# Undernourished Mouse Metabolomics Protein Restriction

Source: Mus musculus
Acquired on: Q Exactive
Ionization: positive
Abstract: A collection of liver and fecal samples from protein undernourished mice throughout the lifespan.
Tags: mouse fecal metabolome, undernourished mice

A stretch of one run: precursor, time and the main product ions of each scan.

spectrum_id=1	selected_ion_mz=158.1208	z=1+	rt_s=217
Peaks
{55.936, 45}
{56.051, 45}
{69.071, 20}
{72.938, 19}
{86.098, 37}
{102.057, 26}
{112.114, 100}
{128.953, 39}
{135.948, 18}
{158.121, 20}

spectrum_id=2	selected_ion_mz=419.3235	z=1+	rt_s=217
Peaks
{57.071, 48}
{71.087, 100}
{85.103, 51}
{86.098, 3}
{91.106, 3}
{101.887, 3}
{127.150, 10}
{149.026, 92}
{199.115, 3}
{263.246, 3}

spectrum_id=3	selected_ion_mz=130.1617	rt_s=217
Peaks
{57.071, 8}
{74.025, 15}
{74.098, 9}
{84.046, 7}
{84.082, 5}
{85.066, 3}
{87.006, 8}
{88.114, 52}
{113.966, 2}
{130.161, 100}

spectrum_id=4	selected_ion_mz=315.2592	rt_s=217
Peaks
{69.071, 27}
{81.071, 35}
{93.072, 31}
{97.103, 17}
{102.093, 32}
{121.104, 54}
{139.115, 52}
{203.131, 100}
{259.194, 43}
{269.105, 55}

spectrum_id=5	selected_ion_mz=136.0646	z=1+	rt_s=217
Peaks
{91.056, 29}
{118.067, 15}
{119.037, 4}
{119.052, 4}
{136.064, 100}

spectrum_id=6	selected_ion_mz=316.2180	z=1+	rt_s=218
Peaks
{58.066, 3}
{62.061, 6}
{81.071, 16}
{84.082, 10}
{102.093, 100}
{115.041, 6}
{123.119, 19}
{128.109, 4}
{203.131, 3}
{316.217, 51}

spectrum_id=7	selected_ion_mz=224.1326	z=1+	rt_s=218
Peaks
{58.066, 14}
{60.082, 9}
{79.056, 21}
{91.056, 19}
{93.072, 66}
{95.051, 6}
{121.067, 23}
{134.029, 9}
{165.058, 39}
{224.132, 100}

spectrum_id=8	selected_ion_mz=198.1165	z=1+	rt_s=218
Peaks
{55.056, 7}
{67.055, 21}
{76.041, 51}
{79.055, 6}
{81.072, 41}
{95.087, 100}
{123.083, 16}
{126.957, 8}
{152.110, 30}
{198.116, 18}

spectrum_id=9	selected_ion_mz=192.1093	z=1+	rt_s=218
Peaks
{61.012, 21}
{69.071, 100}
{73.066, 15}
{97.067, 25}
{115.077, 33}
{120.083, 5}
{146.063, 8}
{146.099, 19}
{175.082, 68}
{192.106, 5}

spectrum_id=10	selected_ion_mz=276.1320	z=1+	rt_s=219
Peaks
{93.072, 55}
{107.051, 22}
{117.072, 28}
{121.067, 36}
{135.083, 100}
{163.078, 66}
{181.089, 47}
{199.100, 39}
{259.104, 72}
{276.132, 22}

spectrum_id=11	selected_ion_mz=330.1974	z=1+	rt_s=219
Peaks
{60.082, 14}
{70.066, 6}
{81.071, 9}
{85.030, 85}
{95.087, 21}
{105.072, 11}
{123.083, 52}
{151.078, 37}
{253.112, 10}
{330.197, 100}

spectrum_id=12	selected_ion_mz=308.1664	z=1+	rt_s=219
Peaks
{130.067, 28}
{132.047, 5}
{157.079, 100}
{158.063, 28}
{175.090, 57}
{203.086, 25}
{217.101, 13}
{221.096, 22}
{245.096, 19}
{263.107, 58}

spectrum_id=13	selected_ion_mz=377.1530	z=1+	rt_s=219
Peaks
{57.035, 10}
{69.035, 16}
{71.050, 4}
{99.046, 6}
{172.090, 25}
{198.070, 6}
{200.086, 5}
{216.081, 13}
{243.092, 60}
{377.152, 100}

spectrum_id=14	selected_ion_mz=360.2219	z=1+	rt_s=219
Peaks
{72.082, 62}
{84.046, 39}
{86.098, 100}
{102.057, 19}
{109.103, 28}
{118.088, 40}
{132.104, 27}
{215.143, 31}
{243.138, 23}
{316.217, 24}

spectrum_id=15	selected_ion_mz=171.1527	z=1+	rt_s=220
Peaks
{55.055, 30}
{72.046, 100}
{83.087, 41}
{89.073, 89}
{89.941, 7}
{111.046, 10}
{111.082, 7}
{130.969, 7}
{148.980, 24}
{171.152, 89}

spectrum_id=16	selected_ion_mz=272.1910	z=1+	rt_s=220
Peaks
{57.071, 3}
{58.066, 100}
{81.071, 14}
{84.083, 8}
{95.087, 3}
{105.072, 3}
{115.041, 5}
{123.119, 19}
{140.146, 3}
{272.191, 70}

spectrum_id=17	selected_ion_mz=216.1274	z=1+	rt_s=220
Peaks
{67.056, 17}
{76.041, 32}
{81.071, 20}
{95.087, 75}
{97.067, 41}
{99.082, 100}
{123.083, 27}
{141.094, 74}
{152.110, 9}
{216.127, 9}

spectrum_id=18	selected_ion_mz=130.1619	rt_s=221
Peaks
{57.071, 7}
{74.025, 15}
{74.098, 9}
{84.046, 8}
{84.082, 5}
{85.066, 3}
{87.006, 6}
{88.114, 53}
{102.093, 1}
{130.162, 100}

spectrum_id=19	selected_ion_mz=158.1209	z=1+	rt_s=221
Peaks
{55.936, 47}
{56.051, 43}
{69.071, 19}
{72.938, 18}
{86.098, 43}
{102.057, 27}
{112.114, 100}
{128.953, 39}
{146.964, 15}
{158.121, 16}

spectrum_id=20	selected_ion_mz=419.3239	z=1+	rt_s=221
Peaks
{57.071, 48}
{70.067, 3}
{71.087, 100}
{85.103, 52}
{86.098, 4}
{121.031, 4}
{127.150, 6}
{149.026, 93}
{321.792, 4}
{359.307, 3}

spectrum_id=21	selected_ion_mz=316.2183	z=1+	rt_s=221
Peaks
{62.061, 7}
{81.071, 18}
{84.082, 11}
{95.087, 4}
{102.093, 100}
{123.119, 22}
{128.109, 4}
{203.131, 6}
{204.135, 5}
{316.217, 55}

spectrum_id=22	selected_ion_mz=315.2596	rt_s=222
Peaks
{69.071, 31}
{81.071, 32}
{93.072, 17}
{95.087, 18}
{102.093, 23}
{121.103, 58}
{139.114, 59}
{203.131, 100}
{259.195, 44}
{269.105, 42}

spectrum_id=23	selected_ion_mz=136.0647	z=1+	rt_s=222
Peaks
{58.045, 1}
{74.995, 1}
{91.056, 27}
{94.067, 1}
{118.067, 13}
{119.037, 3}
{119.051, 2}
{136.064, 100}

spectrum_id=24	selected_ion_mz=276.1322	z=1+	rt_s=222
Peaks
{93.072, 58}
{107.051, 28}
{117.072, 28}
{121.067, 35}
{135.083, 100}
{163.078, 68}
{181.089, 57}
{199.100, 35}
{259.105, 78}
{276.132, 26}

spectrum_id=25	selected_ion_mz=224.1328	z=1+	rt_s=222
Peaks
{58.066, 14}
{60.082, 8}
{79.056, 24}
{91.056, 15}
{93.072, 63}
{119.051, 8}
{121.067, 23}
{134.030, 7}
{165.058, 32}
{224.132, 100}

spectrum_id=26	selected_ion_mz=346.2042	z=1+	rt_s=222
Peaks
{55.055, 12}
{72.082, 100}
{86.098, 63}
{88.041, 17}
{127.089, 15}
{142.089, 27}
{187.111, 87}
{201.127, 53}
{215.106, 34}
{229.123, 20}

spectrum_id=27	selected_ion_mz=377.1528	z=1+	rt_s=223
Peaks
{57.035, 9}
{61.030, 4}
{69.035, 12}
{99.046, 5}
{172.090, 29}
{198.069, 7}
{200.086, 5}
{216.080, 12}
{243.092, 63}
{377.152, 100}

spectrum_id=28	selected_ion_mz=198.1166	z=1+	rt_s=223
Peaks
{55.056, 7}
{67.056, 26}
{74.025, 9}
{76.041, 54}
{81.071, 24}
{93.072, 5}
{95.087, 100}
{123.083, 8}
{152.110, 26}
{198.115, 17}

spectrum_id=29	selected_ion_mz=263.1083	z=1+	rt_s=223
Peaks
{70.066, 24}
{116.073, 47}
{120.083, 71}
{130.068, 46}
{132.047, 14}
{157.079, 100}
{158.063, 42}
{175.090, 54}
{203.085, 20}
{221.096, 22}

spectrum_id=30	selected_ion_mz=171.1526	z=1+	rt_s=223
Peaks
{55.055, 24}
{72.046, 100}
{83.087, 33}
{89.073, 84}
{89.941, 10}
{107.952, 5}
{111.083, 6}
{130.969, 10}
{148.980, 17}
{171.152, 92}

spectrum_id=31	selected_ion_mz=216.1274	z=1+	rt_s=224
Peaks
{67.056, 17}
{76.041, 31}
{81.071, 22}
{95.087, 80}
{97.067, 58}
{99.046, 12}
{99.082, 96}
{123.083, 29}
{141.094, 100}
{216.127, 12}

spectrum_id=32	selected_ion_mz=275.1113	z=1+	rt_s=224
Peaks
{56.051, 12}
{61.012, 11}
{70.067, 56}
{104.055, 20}
{116.073, 100}
{247.115, 5}

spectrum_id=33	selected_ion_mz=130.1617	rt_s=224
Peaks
{57.071, 8}
{74.025, 13}
{74.098, 8}
{78.000, 2}
{84.046, 7}
{84.082, 6}
{85.066, 3}
{87.006, 5}
{88.114, 54}
{130.161, 100}

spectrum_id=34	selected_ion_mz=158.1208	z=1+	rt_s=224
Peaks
{55.936, 35}
{56.051, 44}
{69.071, 19}
{72.938, 15}
{86.098, 42}
{102.057, 27}
{112.114, 100}
{128.953, 33}
{146.964, 15}
{158.120, 19}

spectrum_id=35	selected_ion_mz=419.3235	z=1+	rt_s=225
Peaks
{57.071, 49}
{58.040, 2}
{71.087, 100}
{72.082, 3}
{85.103, 45}
{121.030, 3}
{127.150, 5}
{149.026, 81}
{167.037, 3}

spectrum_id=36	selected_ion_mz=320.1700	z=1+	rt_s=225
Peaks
{56.051, 4}
{61.012, 4}
{70.066, 30}
{72.082, 3}
{104.055, 12}
{116.073, 100}
{160.046, 2}
{221.096, 2}
{247.115, 7}
{275.111, 13}

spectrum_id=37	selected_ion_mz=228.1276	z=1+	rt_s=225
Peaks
{79.056, 25}
{81.071, 25}
{93.072, 53}
{107.087, 49}
{109.103, 22}
{117.072, 29}
{125.098, 34}
{135.083, 80}
{153.094, 100}
{171.105, 23}

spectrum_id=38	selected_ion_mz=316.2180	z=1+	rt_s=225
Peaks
{67.056, 7}
{69.071, 7}
{81.071, 14}
{84.082, 11}
{85.030, 26}
{95.087, 8}
{102.093, 100}
{121.104, 8}
{123.119, 15}
{316.217, 62}

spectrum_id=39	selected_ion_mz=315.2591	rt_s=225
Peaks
{69.071, 32}
{81.071, 32}
{93.072, 24}
{95.087, 18}
{102.093, 41}
{121.104, 39}
{139.114, 58}
{203.131, 100}
{259.195, 51}
{269.105, 41}

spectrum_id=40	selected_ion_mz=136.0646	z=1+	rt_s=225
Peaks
{91.056, 28}
{118.067, 13}
{119.038, 4}
{119.051, 2}
{136.064, 100}

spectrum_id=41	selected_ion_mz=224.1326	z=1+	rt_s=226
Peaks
{58.066, 17}
{60.082, 9}
{79.056, 30}
{91.056, 20}
{93.072, 79}
{95.051, 5}
{119.051, 9}
{121.067, 23}
{165.058, 38}
{224.132, 100}

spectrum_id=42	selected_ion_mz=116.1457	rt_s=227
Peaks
{70.066, 15}
{72.082, 2}
{74.098, 44}
{98.098, 2}
{116.146, 100}

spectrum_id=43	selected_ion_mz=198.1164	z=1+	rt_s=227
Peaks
{55.056, 7}
{67.056, 25}
{74.025, 8}
{76.041, 52}
{81.071, 26}
{93.072, 6}
{95.087, 100}
{123.083, 15}
{152.110, 20}
{198.116, 9}

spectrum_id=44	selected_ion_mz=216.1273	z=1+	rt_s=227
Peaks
{67.056, 15}
{76.041, 42}
{81.071, 29}
{95.087, 75}
{99.082, 100}
{123.083, 22}
{141.093, 18}
{152.110, 12}
{198.116, 17}
{216.126, 14}

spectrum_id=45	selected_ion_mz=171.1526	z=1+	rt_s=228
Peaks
{55.056, 26}
{69.071, 8}
{72.046, 100}
{83.087, 26}
{89.073, 81}
{89.942, 8}
{130.969, 8}
{148.980, 17}
{153.094, 5}
{171.152, 98}

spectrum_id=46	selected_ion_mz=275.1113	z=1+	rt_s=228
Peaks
{56.051, 10}
{61.012, 9}
{70.066, 46}
{104.055, 19}
{116.073, 100}
{160.046, 2}
{247.116, 5}

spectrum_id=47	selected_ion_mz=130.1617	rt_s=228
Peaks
{57.071, 8}
{74.025, 15}
{74.098, 9}
{78.000, 2}
{84.046, 6}
{84.082, 6}
{85.066, 2}
{87.006, 6}
{88.114, 57}
{130.161, 100}

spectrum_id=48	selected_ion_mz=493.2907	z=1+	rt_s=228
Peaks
{84.082, 13}
{91.056, 17}
{98.098, 13}
{112.114, 18}
{119.051, 34}
{120.059, 33}
{155.121, 26}
{251.074, 21}
{265.091, 38}
{493.290, 100}

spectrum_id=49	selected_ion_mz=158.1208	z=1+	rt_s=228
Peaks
{55.936, 35}
{56.051, 55}
{69.071, 23}
{86.098, 46}
{102.057, 27}
{112.114, 100}
{128.953, 27}
{135.948, 19}
{146.964, 15}
{158.120, 17}

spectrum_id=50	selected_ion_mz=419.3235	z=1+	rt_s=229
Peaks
{57.071, 49}
{71.087, 100}
{85.103, 48}
{121.031, 4}
{127.151, 5}
{149.026, 82}
{167.036, 3}
{384.313, 3}

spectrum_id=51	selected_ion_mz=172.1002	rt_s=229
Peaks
{69.071, 100}
{72.046, 7}
{76.041, 54}
{89.942, 15}
{97.067, 10}
{107.952, 9}
{126.094, 18}
{130.969, 16}
{148.980, 23}
{172.100, 37}

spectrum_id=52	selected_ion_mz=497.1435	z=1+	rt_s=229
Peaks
{76.023, 63}
{84.046, 27}
{130.052, 100}
{148.042, 31}
{172.064, 21}
{179.052, 15}
{189.036, 20}
{247.079, 12}
{275.075, 59}
{350.109, 11}

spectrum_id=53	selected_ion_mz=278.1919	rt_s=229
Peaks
{58.066, 59}
{81.071, 22}
{91.056, 44}
{105.072, 31}
{119.088, 39}
{123.119, 28}
{137.099, 35}
{171.128, 56}
{261.120, 53}
{278.194, 100}

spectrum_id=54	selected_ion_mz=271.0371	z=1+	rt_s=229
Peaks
{65.040, 10}
{68.051, 6}
{81.071, 6}
{92.051, 60}
{108.046, 69}
{110.062, 7}
{116.030, 6}
{137.062, 13}
{156.014, 100}
{271.037, 25}

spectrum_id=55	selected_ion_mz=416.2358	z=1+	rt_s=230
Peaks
{81.071, 36}
{99.046, 35}
{102.093, 23}
{115.041, 24}
{123.119, 46}
{145.052, 28}
{159.068, 34}
{202.111, 40}
{216.127, 82}
{416.235, 100}

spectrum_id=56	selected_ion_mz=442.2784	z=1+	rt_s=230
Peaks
{72.082, 70}
{107.051, 77}
{112.114, 8}
{149.063, 11}
{205.137, 17}
{206.121, 94}
{220.137, 7}
{276.212, 6}
{425.249, 7}
{442.278, 100}

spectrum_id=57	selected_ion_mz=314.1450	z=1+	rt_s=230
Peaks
{184.116, 8}
{212.110, 15}
{268.101, 100}
{286.113, 13}

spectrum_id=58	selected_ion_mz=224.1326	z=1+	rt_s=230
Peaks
{58.066, 15}
{60.082, 7}
{79.056, 30}
{91.056, 21}
{93.072, 71}
{119.051, 10}
{121.067, 24}
{121.103, 6}
{165.058, 36}
{224.132, 100}

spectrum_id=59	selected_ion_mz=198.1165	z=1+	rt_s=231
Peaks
{55.056, 8}
{67.056, 23}
{74.025, 6}
{76.041, 50}
{81.071, 27}
{93.072, 7}
{95.087, 100}
{123.083, 12}
{152.110, 24}
{198.117, 14}

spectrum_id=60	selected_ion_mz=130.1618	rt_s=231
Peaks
{57.071, 6}
{74.025, 15}
{74.098, 7}
{84.046, 9}
{84.082, 6}
{85.066, 3}
{87.006, 9}
{88.114, 56}
{113.966, 3}
{130.161, 100}

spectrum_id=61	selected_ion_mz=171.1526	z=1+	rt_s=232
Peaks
{55.055, 26}
{72.046, 100}
{83.087, 26}
{89.072, 77}
{89.941, 6}
{111.046, 6}
{125.099, 7}
{130.969, 6}
{148.980, 15}
{171.152, 94}

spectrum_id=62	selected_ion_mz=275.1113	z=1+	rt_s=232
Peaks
{56.051, 8}
{61.012, 10}
{70.066, 46}
{95.087, 2}
{104.055, 16}
{109.103, 2}
{116.073, 100}
{230.143, 4}
{247.115, 4}

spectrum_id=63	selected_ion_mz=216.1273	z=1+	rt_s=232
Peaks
{67.055, 16}
{76.041, 41}
{81.071, 30}
{93.072, 10}
{95.087, 62}
{99.082, 100}
{123.083, 15}
{141.093, 9}
{198.116, 16}
{216.127, 13}

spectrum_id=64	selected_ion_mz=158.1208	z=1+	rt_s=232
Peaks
{55.936, 43}
{56.051, 46}
{69.071, 22}
{72.938, 15}
{86.098, 45}
{102.057, 30}
{112.114, 100}
{128.953, 26}
{146.964, 12}
{158.120, 18}

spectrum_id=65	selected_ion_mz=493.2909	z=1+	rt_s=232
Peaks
{70.067, 9}
{91.056, 15}
{100.077, 10}
{112.114, 14}
{119.051, 42}
{120.059, 29}
{155.121, 29}
{251.076, 14}
{265.090, 34}
{493.290, 100}

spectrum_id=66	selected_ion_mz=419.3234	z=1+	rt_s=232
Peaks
{57.071, 56}
{59.995, 3}
{71.087, 100}
{72.082, 4}
{85.103, 51}
{86.098, 3}
{121.030, 3}
{127.151, 9}
{149.026, 93}
{167.037, 3}

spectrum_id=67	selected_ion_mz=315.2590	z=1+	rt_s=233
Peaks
{69.071, 32}
{81.071, 44}
{93.072, 22}
{97.103, 29}
{102.093, 17}
{121.103, 63}
{139.114, 50}
{203.132, 100}
{259.195, 42}
{269.105, 46}

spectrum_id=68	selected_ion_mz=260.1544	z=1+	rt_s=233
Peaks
{55.056, 28}
{67.056, 35}
{76.041, 100}
{79.056, 34}
{107.087, 39}
{121.104, 30}
{125.098, 31}
{149.099, 24}
{170.084, 75}
{242.143, 37}

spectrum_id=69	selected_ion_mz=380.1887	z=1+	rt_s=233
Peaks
{72.082, 67}
{82.067, 6}
{88.041, 8}
{120.083, 44}
{127.089, 19}
{142.089, 27}
{166.089, 20}
{169.100, 6}
{187.111, 100}
{215.107, 31}

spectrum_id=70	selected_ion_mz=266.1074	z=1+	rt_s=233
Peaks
{56.051, 3}
{84.046, 73}
{91.056, 74}
{102.057, 26}
{130.052, 100}
{131.088, 2}
{145.104, 4}
{148.063, 37}
{220.101, 4}
{266.107, 6}

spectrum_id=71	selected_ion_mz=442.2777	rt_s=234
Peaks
{72.082, 71}
{84.082, 9}
{100.077, 9}
{102.093, 19}
{107.051, 77}
{149.063, 10}
{205.137, 21}
{206.121, 97}
{425.250, 8}
{442.277, 100}

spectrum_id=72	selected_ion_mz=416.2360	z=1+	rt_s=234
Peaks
{81.071, 34}
{84.082, 21}
{99.046, 32}
{102.093, 21}
{123.119, 40}
{145.052, 61}
{159.068, 14}
{202.111, 99}
{216.127, 30}
{416.235, 100}

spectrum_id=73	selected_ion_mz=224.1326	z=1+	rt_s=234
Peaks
{58.066, 13}
{60.082, 9}
{79.056, 28}
{91.056, 20}
{93.072, 75}
{107.088, 5}
{119.051, 9}
{121.067, 22}
{165.058, 37}
{224.132, 100}

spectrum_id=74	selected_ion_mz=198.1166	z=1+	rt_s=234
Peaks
{55.055, 10}
{67.056, 25}
{74.025, 6}
{76.041, 41}
{81.071, 25}
{95.087, 100}
{96.046, 6}
{123.083, 13}
{152.110, 23}
{198.116, 14}

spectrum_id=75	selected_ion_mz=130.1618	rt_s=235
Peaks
{57.071, 8}
{74.025, 16}
{74.098, 9}
{78.000, 2}
{84.046, 7}
{84.082, 6}
{85.066, 2}
{87.006, 10}
{88.114, 60}
{130.161, 100}

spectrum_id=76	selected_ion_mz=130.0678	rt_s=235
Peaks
{57.071, 15}
{74.025, 26}
{74.098, 16}
{78.000, 7}
{84.046, 14}
{84.082, 10}
{87.006, 29}
{88.114, 100}
{113.966, 5}
{130.068, 79}

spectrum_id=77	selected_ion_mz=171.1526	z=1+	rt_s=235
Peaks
{55.056, 27}
{72.046, 99}
{83.087, 29}
{89.073, 100}
{100.114, 7}
{107.088, 9}
{111.082, 8}
{130.969, 8}
{148.980, 17}
{171.152, 95}

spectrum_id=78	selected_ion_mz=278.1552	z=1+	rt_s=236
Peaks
{76.041, 12}
{91.056, 9}
{97.067, 4}
{105.072, 6}
{115.078, 3}
{117.072, 5}
{130.068, 100}
{191.089, 3}
{233.096, 43}
{233.136, 4}

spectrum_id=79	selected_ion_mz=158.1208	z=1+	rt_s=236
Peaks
{55.936, 33}
{56.051, 44}
{69.071, 20}
{72.938, 14}
{86.098, 44}
{102.057, 25}
{112.114, 100}
{128.953, 24}
{130.067, 14}
{158.120, 18}

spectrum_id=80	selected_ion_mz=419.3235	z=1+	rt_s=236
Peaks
{53.003, 3}
{57.071, 56}
{71.087, 96}
{85.103, 43}
{86.098, 4}
{121.031, 5}
{127.150, 4}
{149.026, 100}
{270.312, 3}
{285.810, 3}

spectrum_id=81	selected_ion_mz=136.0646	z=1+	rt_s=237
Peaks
{72.061, 1}
{91.056, 25}
{94.067, 2}
{118.067, 13}
{119.038, 6}
{119.051, 2}
{136.064, 100}

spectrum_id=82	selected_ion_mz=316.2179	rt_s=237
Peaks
{67.056, 12}
{81.071, 23}
{85.030, 26}
{102.093, 100}
{109.103, 51}
{121.103, 8}
{123.119, 22}
{139.115, 9}
{203.131, 12}
{316.217, 83}

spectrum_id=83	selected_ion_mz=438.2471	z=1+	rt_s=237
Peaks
{72.082, 26}
{91.056, 5}
{119.051, 23}
{147.047, 100}
{199.877, 5}
{204.106, 53}
{274.196, 6}
{275.180, 14}
{292.207, 27}
{438.245, 49}

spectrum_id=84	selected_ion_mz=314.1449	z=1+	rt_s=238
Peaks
{184.116, 7}
{212.110, 12}
{268.102, 100}
{286.112, 14}

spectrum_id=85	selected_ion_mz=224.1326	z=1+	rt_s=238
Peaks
{58.066, 13}
{60.082, 10}
{79.056, 21}
{91.056, 15}
{93.072, 67}
{107.087, 6}
{119.051, 7}
{121.067, 20}
{165.058, 34}
{224.132, 100}

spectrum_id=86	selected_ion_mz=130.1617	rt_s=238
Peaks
{57.071, 8}
{74.025, 13}
{74.098, 7}
{84.046, 6}
{84.082, 6}
{85.066, 3}
{87.006, 10}
{88.114, 52}
{113.966, 2}
{130.161, 100}

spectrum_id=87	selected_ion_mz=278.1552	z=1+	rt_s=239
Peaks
{76.041, 10}
{91.056, 10}
{97.067, 8}
{105.072, 6}
{115.077, 9}
{117.072, 8}
{130.068, 100}
{158.063, 3}
{233.096, 39}
{233.133, 7}

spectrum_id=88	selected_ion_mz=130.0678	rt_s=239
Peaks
{57.071, 11}
{74.025, 24}
{74.098, 17}
{84.046, 12}
{84.082, 10}
{85.066, 4}
{86.098, 4}
{87.006, 18}
{88.114, 100}
{130.068, 77}

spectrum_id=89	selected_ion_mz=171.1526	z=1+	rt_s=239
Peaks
{55.055, 30}
{72.046, 100}
{83.087, 36}
{89.073, 88}
{107.087, 8}
{111.082, 16}
{125.098, 14}
{148.980, 13}
{153.094, 7}
{171.152, 92}

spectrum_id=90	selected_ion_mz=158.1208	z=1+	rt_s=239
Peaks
{55.936, 28}
{56.051, 47}
{69.071, 20}
{70.066, 10}
{86.098, 40}
{102.057, 27}
{112.114, 100}
{128.953, 22}
{135.948, 10}
{158.120, 16}

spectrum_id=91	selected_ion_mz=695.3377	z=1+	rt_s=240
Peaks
{86.098, 46}
{102.057, 16}
{120.083, 74}
{130.067, 15}
{175.090, 16}
{201.091, 25}
{235.112, 100}
{263.107, 41}
{334.146, 17}
{463.189, 34}

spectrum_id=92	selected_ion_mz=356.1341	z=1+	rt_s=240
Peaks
{76.023, 10}
{84.046, 5}
{118.034, 5}
{122.029, 63}
{130.053, 4}
{132.014, 9}
{146.030, 6}
{148.042, 28}
{164.040, 100}
{174.025, 3}

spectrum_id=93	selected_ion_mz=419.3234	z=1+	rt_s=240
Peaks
{57.071, 52}
{63.951, 2}
{71.087, 100}
{85.103, 42}
{121.030, 4}
{127.151, 9}
{149.026, 78}

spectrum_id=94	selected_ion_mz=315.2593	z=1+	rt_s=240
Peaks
{69.071, 37}
{81.071, 32}
{93.072, 25}
{97.103, 19}
{121.103, 53}
{139.114, 57}
{185.119, 15}
{203.132, 100}
{259.195, 48}
{269.104, 60}

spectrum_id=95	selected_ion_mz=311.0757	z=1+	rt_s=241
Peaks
{76.023, 26}
{84.046, 5}
{92.051, 8}
{105.002, 6}
{118.034, 8}
{120.047, 15}
{122.029, 100}
{146.030, 11}
{148.042, 87}
{164.041, 90}

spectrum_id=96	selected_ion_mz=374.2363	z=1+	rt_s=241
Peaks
{84.046, 28}
{86.098, 100}
{102.057, 16}
{129.068, 4}
{132.104, 40}
{170.120, 4}
{197.132, 18}
{215.143, 29}
{225.128, 7}
{243.138, 15}

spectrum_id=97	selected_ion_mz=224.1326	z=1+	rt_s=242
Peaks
{58.066, 15}
{60.082, 10}
{79.056, 29}
{91.056, 19}
{93.072, 81}
{121.067, 23}
{121.103, 15}
{149.099, 10}
{165.058, 35}
{224.132, 100}

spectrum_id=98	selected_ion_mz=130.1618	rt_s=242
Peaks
{57.071, 6}
{74.025, 13}
{74.098, 6}
{84.046, 8}
{84.082, 7}
{85.066, 3}
{86.098, 2}
{87.006, 8}
{88.114, 54}
{130.161, 100}

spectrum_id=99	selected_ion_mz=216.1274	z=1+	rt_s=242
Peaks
{55.055, 5}
{67.056, 5}
{76.041, 21}
{81.071, 57}
{95.087, 26}
{99.082, 100}
{123.083, 7}
{141.094, 6}
{198.116, 9}
{216.127, 18}

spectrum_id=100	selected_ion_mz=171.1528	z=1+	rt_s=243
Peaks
{55.055, 30}
{72.046, 93}
{83.087, 41}
{89.073, 86}
{93.072, 10}
{107.087, 11}
{111.082, 22}
{125.098, 14}
{148.980, 13}
{171.152, 100}

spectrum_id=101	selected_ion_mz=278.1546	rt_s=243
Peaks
{76.041, 12}
{91.056, 27}
{97.067, 28}
{105.072, 20}
{115.077, 26}
{117.072, 18}
{130.068, 100}
{191.089, 10}
{233.096, 36}
{233.136, 17}

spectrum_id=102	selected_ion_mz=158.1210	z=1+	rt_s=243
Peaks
{55.936, 30}
{56.051, 45}
{69.071, 20}
{70.066, 11}
{72.938, 12}
{86.098, 44}
{102.057, 26}
{112.114, 100}
{128.953, 20}
{158.120, 15}

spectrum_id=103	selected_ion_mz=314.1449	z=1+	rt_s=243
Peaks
{184.116, 9}
{212.111, 13}
{268.102, 100}
{286.113, 12}

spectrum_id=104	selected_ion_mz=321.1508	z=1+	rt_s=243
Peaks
{67.055, 7}
{94.067, 9}
{122.062, 31}
{136.078, 65}
{164.074, 100}
{182.085, 73}

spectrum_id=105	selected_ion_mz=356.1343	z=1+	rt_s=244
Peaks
{76.023, 12}
{86.098, 6}
{110.088, 4}
{122.029, 62}
{132.014, 12}
{148.042, 21}
{164.041, 100}
{250.098, 5}
{268.027, 4}
{311.075, 6}

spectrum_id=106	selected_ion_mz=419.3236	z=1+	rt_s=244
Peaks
{57.071, 48}
{70.067, 2}
{71.087, 100}
{85.103, 44}
{93.035, 3}
{121.030, 4}
{127.151, 4}
{149.026, 82}
{241.865, 3}

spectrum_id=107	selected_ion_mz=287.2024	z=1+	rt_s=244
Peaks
{76.041, 39}
{81.071, 29}
{107.088, 36}
{109.067, 21}
{121.103, 26}
{123.119, 24}
{149.099, 56}
{167.110, 36}
{224.133, 20}
{242.143, 100}

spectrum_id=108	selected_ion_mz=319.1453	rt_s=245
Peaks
{69.071, 6}
{79.056, 6}
{81.071, 32}
{85.030, 22}
{107.088, 21}
{113.025, 16}
{125.098, 100}
{141.021, 13}
{143.109, 26}
{159.031, 7}

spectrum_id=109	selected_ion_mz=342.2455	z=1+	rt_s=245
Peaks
{70.066, 100}
{86.098, 21}
{183.153, 35}
{211.148, 26}
{229.159, 2}
{245.190, 5}
{342.245, 10}

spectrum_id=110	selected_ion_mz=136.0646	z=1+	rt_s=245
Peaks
{91.056, 28}
{94.042, 2}
{94.067, 2}
{118.067, 12}
{119.038, 5}
{119.051, 2}
{136.064, 100}

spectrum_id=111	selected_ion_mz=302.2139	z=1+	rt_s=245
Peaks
{86.098, 100}
{105.072, 9}
{119.088, 12}
{132.104, 9}
{143.120, 76}
{147.083, 9}
{161.099, 9}
{171.116, 28}
{207.105, 8}
{285.121, 6}

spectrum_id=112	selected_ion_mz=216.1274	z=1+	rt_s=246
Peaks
{55.056, 4}
{76.041, 17}
{81.071, 48}
{95.087, 16}
{99.082, 100}
{123.083, 3}
{141.094, 7}
{159.105, 4}
{198.116, 7}
{216.127, 22}

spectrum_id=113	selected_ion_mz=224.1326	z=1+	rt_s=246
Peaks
{58.066, 15}
{79.056, 28}
{91.056, 17}
{93.072, 76}
{107.087, 7}
{119.051, 9}
{121.067, 27}
{121.103, 9}
{165.058, 35}
{224.132, 100}

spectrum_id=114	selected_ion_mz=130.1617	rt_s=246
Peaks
{57.071, 7}
{74.025, 15}
{74.098, 9}
{84.046, 6}
{84.082, 6}
{85.066, 3}
{86.098, 2}
{87.006, 8}
{88.114, 56}
{130.161, 100}

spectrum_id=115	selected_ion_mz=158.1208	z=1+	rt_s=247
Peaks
{55.936, 25}
{56.051, 51}
{69.071, 19}
{70.067, 9}
{72.938, 8}
{86.098, 43}
{102.057, 27}
{112.114, 100}
{128.953, 14}
{158.121, 17}

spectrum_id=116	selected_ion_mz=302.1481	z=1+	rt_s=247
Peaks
{86.098, 64}
{91.056, 57}
{105.072, 55}
{119.088, 97}
{147.083, 76}
{161.099, 100}
{189.094, 73}
{207.105, 78}
{225.116, 51}
{285.120, 84}

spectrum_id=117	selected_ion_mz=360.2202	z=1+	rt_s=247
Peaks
{86.098, 90}
{88.041, 10}
{130.052, 5}
{132.104, 9}
{138.094, 7}
{141.105, 11}
{156.105, 11}
{183.116, 8}
{201.127, 100}
{229.122, 36}

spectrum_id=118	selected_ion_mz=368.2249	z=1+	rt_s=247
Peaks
{124.078, 28}
{136.078, 32}
{164.074, 82}
{182.085, 100}
{305.155, 2}
{323.166, 5}
